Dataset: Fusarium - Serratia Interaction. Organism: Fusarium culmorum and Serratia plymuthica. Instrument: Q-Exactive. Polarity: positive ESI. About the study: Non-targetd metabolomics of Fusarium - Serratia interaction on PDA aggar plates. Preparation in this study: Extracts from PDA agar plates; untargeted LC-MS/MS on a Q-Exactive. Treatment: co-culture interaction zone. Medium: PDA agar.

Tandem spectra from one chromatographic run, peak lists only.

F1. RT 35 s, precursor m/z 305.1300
{137.0709, 13}, {144.0660, 15}, {149.0709, 19}
{163.0868, 27}, {165.0660, 23}, {179.0817, 14}
{185.0421, 23}, {191.0815, 47}, {195.0764, 48}
{203.0524, 15}, {209.0924, 45}, {225.0873, 18}
{227.1030, 79}, {233.0923, 15}, {237.0872, 40}
{241.1183, 16}, {251.1025, 19}, {255.0978, 77}
{269.1131, 37}, {273.1082, 439}, {287.0777, 15}
{287.0833, 15}, {287.1236, 107}, {305.1342, 999}

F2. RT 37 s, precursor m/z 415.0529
{136.0618, 32}, {174.9691, 999}, {186.9689, 162}
{234.9903, 526}, {295.0100, 395}

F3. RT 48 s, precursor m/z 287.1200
{111.0440, 48}, {126.0548, 21}, {177.0878, 18}
{183.0765, 136}, {197.0919, 21}, {209.0922, 30}
{223.0723, 18}, {227.0670, 19}, {237.0868, 118}
{251.1017, 25}, {255.0975, 569}, {259.0601, 20}
{269.1133, 172}, {287.1237, 999}

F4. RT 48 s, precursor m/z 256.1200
{83.0107, 52}, {97.0286, 106}, {141.0398, 192}
{142.0486, 74}, {152.0816, 20}, {154.0847, 69}
{166.0859, 85}, {176.1051, 64}, {196.0728, 119}
{196.0951, 635}, {210.0880, 77}, {220.0938, 48}
{224.0542, 103}, {238.0721, 90}, {238.1229, 105}
{256.1172, 999}

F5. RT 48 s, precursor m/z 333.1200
{89.0421, 8}, {153.0524, 128}, {171.0629, 10}
{181.0608, 8}, {185.0422, 15}, {187.0268, 26}
{203.0226, 8}, {203.0527, 216}, {205.0378, 23}
{217.0685, 80}, {227.1018, 7}, {248.7692, 7}
{251.0675, 8}, {267.1343, 9}, {269.0774, 9}
{273.0951, 10}, {301.0994, 29}, {301.1375, 7}
{315.1173, 14}, {315.1549, 15}, {333.1155, 999}

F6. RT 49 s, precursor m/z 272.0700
{84.0444, 36}, {110.0602, 36}, {111.0440, 144}
{114.0666, 39}, {124.0388, 45}, {138.0550, 147}
{142.0500, 59}, {152.0706, 39}, {159.0334, 37}
{166.0497, 37}, {166.0966, 40}, {167.1010, 103}
{169.1332, 42}, {176.0821, 38}, {180.0648, 60}
{183.1115, 40}, {184.0606, 136}, {192.9113, 43}
{198.0759, 185}, {203.0228, 233}, {204.0780, 55}
{208.0603, 97}, {212.0553, 40}, {212.1034, 172}
{221.0325, 62}, {226.0714, 55}, {226.1192, 43}
{229.1287, 38}, {230.1325, 98}, {231.0836, 33}
{236.0921, 38}, {240.0482, 999}, {240.0998, 38}
{248.9006, 51}, {254.0645, 215}, {254.1143, 218}

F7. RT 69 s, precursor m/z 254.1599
{124.0395, 203}, {133.0401, 59}, {150.0664, 999}
{151.0741, 207}, {152.0571, 63}, {159.0651, 57}
{165.0550, 52}, {166.0977, 74}, {167.1176, 58}
{173.0805, 343}, {176.0826, 87}, {180.0484, 99}
{187.0506, 339}, {194.0925, 481}, {194.1291, 295}
{195.1127, 538}, {201.0747, 74}, {204.0769, 265}
{208.0961, 204}, {218.0946, 63}, {222.0898, 540}
{236.1052, 60}, {254.1580, 616}

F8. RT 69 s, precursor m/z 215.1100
{84.9597, 87}, {99.0439, 38}, {123.0916, 73}
{125.0709, 40}, {127.0864, 129}, {128.0902, 122}
{137.0710, 686}, {151.0864, 175}, {156.0848, 33}
{169.0972, 193}, {170.0714, 84}, {179.0817, 86}
{183.0771, 120}, {187.0281, 89}, {197.0921, 999}
{197.1288, 42}, {198.0961, 290}

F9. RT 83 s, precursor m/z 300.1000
{85.0289, 40}, {138.0550, 49}, {139.1622, 32}
{158.1711, 32}, {166.0479, 73}, {180.0655, 64}
{200.0525, 45}, {210.0743, 144}, {224.0532, 40}
{236.0543, 41}, {236.0976, 35}, {256.0788, 571}
{282.1348, 46}, {300.1036, 999}

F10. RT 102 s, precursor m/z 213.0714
{88.0759, 73}, {125.0712, 500}, {139.0869, 108}
{153.0664, 143}, {163.0867, 67}, {181.0473, 441}
{181.0969, 197}, {195.0767, 999}, {195.1132, 167}
{213.0729, 358}

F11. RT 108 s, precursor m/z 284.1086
{152.0570, 999}, {185.0423, 55}, {194.0789, 112}
{198.0874, 41}, {202.0979, 54}, {210.0880, 44}
{248.1059, 64}, {266.1026, 50}, {284.1082, 965}

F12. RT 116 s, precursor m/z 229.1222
{123.0918, 40}, {125.0711, 34}, {151.0866, 115}
{155.0821, 67}, {179.0817, 145}, {197.0923, 876}
{211.1080, 126}, {229.1216, 999}

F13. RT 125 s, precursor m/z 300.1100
{115.0368, 55}, {121.0649, 93}, {166.0474, 172}
{168.0519, 380}, {224.0537, 94}, {256.0791, 999}

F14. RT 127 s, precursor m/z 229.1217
{113.0575, 34}, {123.0920, 50}, {151.0869, 117}
{179.0819, 171}, {197.0923, 985}, {211.1081, 65}
{229.1214, 999}

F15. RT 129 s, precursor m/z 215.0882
{116.0707, 999}, {127.0868, 361}, {155.0818, 99}
{183.0627, 68}, {186.9918, 132}, {197.0922, 427}
{205.0023, 33}, {215.0894, 655}

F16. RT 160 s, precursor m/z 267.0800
{84.9601, 95}, {104.9814, 22}, {113.9639, 34}
{174.9001, 24}, {192.9109, 122}, {192.9398, 22}
{193.0610, 30}, {203.0795, 466}, {210.9206, 30}
{220.9054, 34}, {235.0714, 144}, {238.9166, 28}
{248.9013, 109}, {267.0762, 999}

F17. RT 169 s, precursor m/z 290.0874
{84.9601, 31}, {166.0502, 72}, {181.0975, 999}
{184.0607, 69}, {192.9112, 80}, {210.0401, 84}
{212.0562, 65}, {228.0504, 30}, {230.0669, 101}
{244.0816, 94}, {245.0960, 297}, {248.9001, 110}
{258.0609, 65}, {266.9117, 81}, {290.0876, 158}

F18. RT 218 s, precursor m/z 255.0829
{85.0225, 16}, {89.0186, 16}, {94.0107, 14}
{113.0572, 27}, {153.1025, 25}, {165.0153, 62}
{213.9225, 33}, {223.1072, 22}, {237.0728, 162}
{255.0830, 999}

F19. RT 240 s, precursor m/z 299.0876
{79.9860, 37}, {131.0615, 36}, {136.0620, 197}
{151.0511, 65}, {151.0863, 40}, {169.0467, 38}
{178.0383, 42}, {179.0451, 56}, {195.0401, 81}
{205.0241, 90}, {206.0325, 970}, {209.1651, 196}
{221.0557, 437}, {225.9834, 41}, {238.0585, 192}
{239.0668, 57}, {253.0813, 300}, {266.0534, 999}
{267.0992, 79}, {281.0760, 709}, {281.1021, 55}
{284.0637, 182}

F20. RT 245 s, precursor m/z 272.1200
{149.0712, 49}, {166.0984, 30}, {184.1083, 999}
{192.9106, 42}, {194.0449, 377}, {210.9214, 31}
{212.0557, 401}, {222.0398, 67}, {226.1192, 325}
{230.1141, 85}, {248.9005, 33}, {254.0665, 102}
{254.1129, 49}

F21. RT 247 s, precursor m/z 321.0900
{84.9599, 38}, {98.9754, 283}, {116.9860, 127}
{128.9858, 47}, {134.9965, 44}, {143.0020, 75}
{146.9970, 41}, {152.9859, 64}, {158.9965, 96}
{161.0122, 79}, {170.9966, 79}, {177.0072, 64}
{201.0067, 37}, {219.0179, 294}, {237.0286, 299}
{275.0800, 219}, {293.0907, 999}, {311.0993, 87}
{321.0859, 422}

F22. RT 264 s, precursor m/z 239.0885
{89.0601, 22}, {93.9901, 18}, {99.9999, 19}
{133.0852, 22}, {136.0396, 77}, {165.8276, 20}
{167.0309, 49}, {189.8572, 24}, {207.1130, 161}
{221.1279, 26}, {239.0884, 999}

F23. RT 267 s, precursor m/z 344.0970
{85.0398, 22}, {88.0395, 27}, {118.0862, 19}
{121.1173, 15}, {121.8476, 17}, {134.0448, 33}
{141.1024, 102}, {142.0874, 17}, {160.0608, 25}
{169.0971, 36}, {180.0262, 29}, {182.0821, 20}
{197.1290, 20}, {211.1080, 317}, {220.0125, 20}
{225.1241, 33}, {226.8870, 16}, {252.0494, 40}
{260.3046, 20}, {262.1080, 31}, {284.0741, 510}
{298.1064, 34}, {308.1113, 28}, {312.0686, 26}
{316.0709, 21}, {316.1170, 19}, {326.1226, 17}
{334.0807, 39}, {344.0955, 999}

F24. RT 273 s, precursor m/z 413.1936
{111.8974, 13}, {138.0529, 128}, {143.0311, 18}
{154.0846, 23}, {157.0976, 22}, {164.0971, 16}
{185.0930, 32}, {195.1407, 19}, {196.0947, 127}
{206.0782, 26}, {213.0878, 63}, {230.1392, 20}
{251.1368, 240}, {267.7127, 16}, {270.1320, 166}
{277.1609, 21}, {290.7755, 17}, {293.1474, 194}
{294.7556, 16}, {300.1176, 92}, {316.1372, 92}
{323.1287, 28}, {341.3838, 15}, {364.3678, 17}
{368.0199, 20}, {377.1687, 223}, {385.2090, 18}
{413.1931, 999}

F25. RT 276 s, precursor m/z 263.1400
{85.0667, 33}, {116.9034, 43}, {120.0817, 45}
{161.0710, 50}, {189.0674, 148}, {245.0908, 39}
{263.1399, 999}

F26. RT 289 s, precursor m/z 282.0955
{132.0809, 489}, {164.1075, 107}, {192.1021, 302}
{282.0952, 999}

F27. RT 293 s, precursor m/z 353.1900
{142.0864, 272}, {144.1027, 155}, {170.0813, 46}
{184.0967, 32}, {198.0760, 85}, {202.1078, 367}
{230.1027, 999}, {258.0971, 393}, {276.1072, 135}
{290.1240, 170}

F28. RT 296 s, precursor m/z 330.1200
{86.0966, 61}, {157.0975, 29}, {173.8050, 25}
{180.9970, 76}, {207.0120, 38}, {217.1301, 550}
{298.0900, 374}, {312.1047, 115}, {319.6553, 26}
{330.1160, 999}

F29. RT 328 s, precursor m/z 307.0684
{146.0603, 29}, {178.0498, 70}, {188.0702, 40}
{196.0605, 35}, {223.0869, 673}, {245.0685, 134}
{263.0794, 45}, {307.0686, 999}

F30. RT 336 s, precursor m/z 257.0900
{121.0647, 51}, {144.1021, 20}, {182.0841, 19}
{197.0711, 605}, {198.0791, 199}, {211.0868, 265}
{239.0817, 51}, {257.0924, 999}

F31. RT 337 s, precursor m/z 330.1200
{86.0966, 530}, {126.0755, 52}, {132.1021, 313}
{210.0746, 58}, {279.9287, 59}, {298.0891, 557}
{298.1454, 67}, {312.1070, 120}, {330.1164, 999}

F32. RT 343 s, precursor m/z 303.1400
{140.0679, 74}, {144.1019, 33}, {195.0918, 774}
{207.0921, 69}, {225.1022, 67}, {267.1119, 37}
{285.1229, 999}

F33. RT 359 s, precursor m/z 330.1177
{208.8237, 25}, {210.0742, 30}, {298.0902, 295}
{312.1042, 204}, {330.1164, 999}

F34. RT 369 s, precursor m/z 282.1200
{237.1025, 443}, {265.0973, 999}

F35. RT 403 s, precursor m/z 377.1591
{216.0885, 999}, {345.1314, 272}, {377.1580, 360}

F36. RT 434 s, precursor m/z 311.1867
{137.0709, 113}, {182.0452, 17}, {197.0923, 415}
{224.0919, 51}, {311.1837, 999}

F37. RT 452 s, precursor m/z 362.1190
{156.0126, 18}, {170.1326, 17}, {228.0613, 38}
{229.2628, 19}, {237.0268, 17}, {244.0810, 108}
{300.1054, 28}, {330.0942, 183}, {344.1319, 69}
{362.1208, 999}

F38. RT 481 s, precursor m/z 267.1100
{169.0763, 17}, {185.0716, 26}, {207.0931, 18}
{211.0871, 72}, {223.0867, 268}, {223.8676, 11}
{249.1026, 112}, {260.9621, 13}, {267.1130, 999}

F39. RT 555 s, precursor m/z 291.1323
{124.0395, 999}, {138.0549, 47}, {180.1021, 403}
{219.0403, 45}

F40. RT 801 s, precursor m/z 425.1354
{90.9768, 336}, {220.9346, 357}, {269.0440, 54}
{288.9224, 213}, {425.1332, 999}
